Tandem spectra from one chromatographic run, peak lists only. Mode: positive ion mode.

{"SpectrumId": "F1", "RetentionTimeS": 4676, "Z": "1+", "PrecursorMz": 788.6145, "peak_list": [[183.973,100.0],[184.908,5.4],[647.609,7.2],[729.588,11.9],[730.897,4.3],[745.603,5.2],[770.554,12.5],[771.671,8.6]]}

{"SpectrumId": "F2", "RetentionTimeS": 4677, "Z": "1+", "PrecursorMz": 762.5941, "peak_list": [[183.972,100.0],[184.967,31.3],[186.012,9.3],[378.060,4.8],[577.579,20.8],[607.490,4.5],[621.676,9.6],[663.538,34.4],[664.593,4.0],[702.274,8.5],[719.550,4.1],[727.604,4.4],[744.549,34.8],[745.518,24.2]]}

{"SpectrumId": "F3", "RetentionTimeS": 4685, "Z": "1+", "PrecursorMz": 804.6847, "peak_list": [[183.996,100.0],[591.385,4.2],[786.687,6.2]]}

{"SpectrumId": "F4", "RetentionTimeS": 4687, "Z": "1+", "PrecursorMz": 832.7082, "peak_list": [[183.974,100.0],[184.993,19.8],[185.995,6.5],[355.169,7.0],[773.544,6.2],[814.647,12.2],[815.617,4.4]]}

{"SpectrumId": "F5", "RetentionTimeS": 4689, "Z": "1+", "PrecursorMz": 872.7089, "peak_list": [[184.005,100.0],[490.485,5.3],[687.730,8.8],[813.721,4.8],[854.953,6.2],[855.814,13.7]]}

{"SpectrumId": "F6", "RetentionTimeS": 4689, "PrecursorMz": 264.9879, "peak_list": [[221.993,6.7],[222.977,100.0],[223.978,43.8],[224.979,12.1],[264.987,32.5]]}

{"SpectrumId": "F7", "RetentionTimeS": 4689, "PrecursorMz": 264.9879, "peak_list": [[137.080,8.3],[149.118,9.0],[181.102,10.8],[183.147,4.3],[187.224,9.1],[189.080,4.2],[195.173,4.6],[205.126,7.4],[207.197,15.9],[208.192,4.6],[209.192,14.7],[218.181,4.6],[219.129,7.6],[223.131,11.8],[229.177,6.6],[247.182,100.0],[248.174,12.0]]}

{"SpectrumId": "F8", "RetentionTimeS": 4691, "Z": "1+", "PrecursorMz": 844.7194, "peak_list": [[183.972,100.0],[464.461,5.5],[580.571,4.6],[659.734,12.0],[661.774,4.3],[785.696,16.1],[826.616,12.3],[827.765,5.3]]}

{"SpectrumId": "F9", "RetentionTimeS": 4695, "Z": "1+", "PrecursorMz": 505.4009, "peak_list": [[207.161,4.7],[235.140,6.3],[237.176,4.6],[252.238,4.2],[277.090,8.8],[281.116,6.0],[282.996,5.2],[337.284,6.7],[381.468,5.4],[389.159,8.7],[413.332,8.3],[417.286,12.0],[427.356,5.9],[445.150,50.2],[446.202,16.8],[447.361,19.7],[448.216,4.9],[453.473,8.8],[459.181,7.6],[460.326,5.9],[461.096,4.6],[463.255,13.1],[464.106,7.8],[469.459,12.8],[474.710,5.2],[487.347,100.0],[488.374,44.9],[496.440,12.8]]}

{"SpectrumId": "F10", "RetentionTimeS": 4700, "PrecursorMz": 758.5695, "peak_list": [[183.971,100.0],[280.991,22.9],[341.010,4.9],[355.153,5.7],[364.318,14.3],[392.283,25.1],[395.446,7.1],[420.402,10.6],[429.115,16.9],[503.123,32.0],[504.107,5.7],[617.617,11.8],[698.513,6.0],[740.596,23.3],[741.500,11.2]]}

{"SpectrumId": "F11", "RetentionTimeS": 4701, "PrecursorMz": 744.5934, "peak_list": [[184.006,100.0],[399.245,8.9],[451.084,8.5],[479.391,13.0],[489.323,9.8],[490.398,17.1],[504.433,15.5],[506.234,19.6],[508.512,22.6],[539.595,9.2],[579.792,18.6],[603.865,10.0],[655.953,29.6],[675.042,11.9],[682.448,16.7],[684.546,86.0],[685.433,15.8],[686.208,22.9],[688.485,18.0],[691.187,9.3],[708.578,19.5],[716.393,10.4],[725.861,50.3],[726.733,90.6],[727.987,15.7],[729.027,18.1],[735.135,41.6],[735.941,15.2]]}

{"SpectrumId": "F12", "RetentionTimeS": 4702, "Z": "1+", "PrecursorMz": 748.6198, "peak_list": [[183.992,100.0],[185.022,14.1],[205.236,8.7],[364.344,15.1],[401.865,7.5],[454.342,4.3],[491.516,8.0],[556.509,5.0],[565.500,10.1],[665.350,7.2],[670.439,4.8],[685.739,8.9],[687.659,8.1],[688.375,9.3],[701.784,4.8],[704.393,4.8],[705.417,19.3],[706.679,7.7],[712.275,6.4],[717.193,4.1],[718.187,4.3],[725.858,5.4],[727.190,9.9],[729.589,27.1],[730.352,29.4],[731.314,17.2],[739.060,5.1],[740.121,7.4]]}

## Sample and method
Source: Homo sapiens
Mass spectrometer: LTQ Orbitrap Velos
Preparation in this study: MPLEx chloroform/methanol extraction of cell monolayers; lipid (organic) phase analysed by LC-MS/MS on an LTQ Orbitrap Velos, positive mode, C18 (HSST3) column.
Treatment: mock infection
Extract: MPLEx chloroform/methanol, organic phase (lipids)
Strain: Calu-3
Time: 24 h
Material: cultured lung cells, lipid extract
Method: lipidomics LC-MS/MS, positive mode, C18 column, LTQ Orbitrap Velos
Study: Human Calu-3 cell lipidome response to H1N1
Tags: omics, lipidomics, H7N9
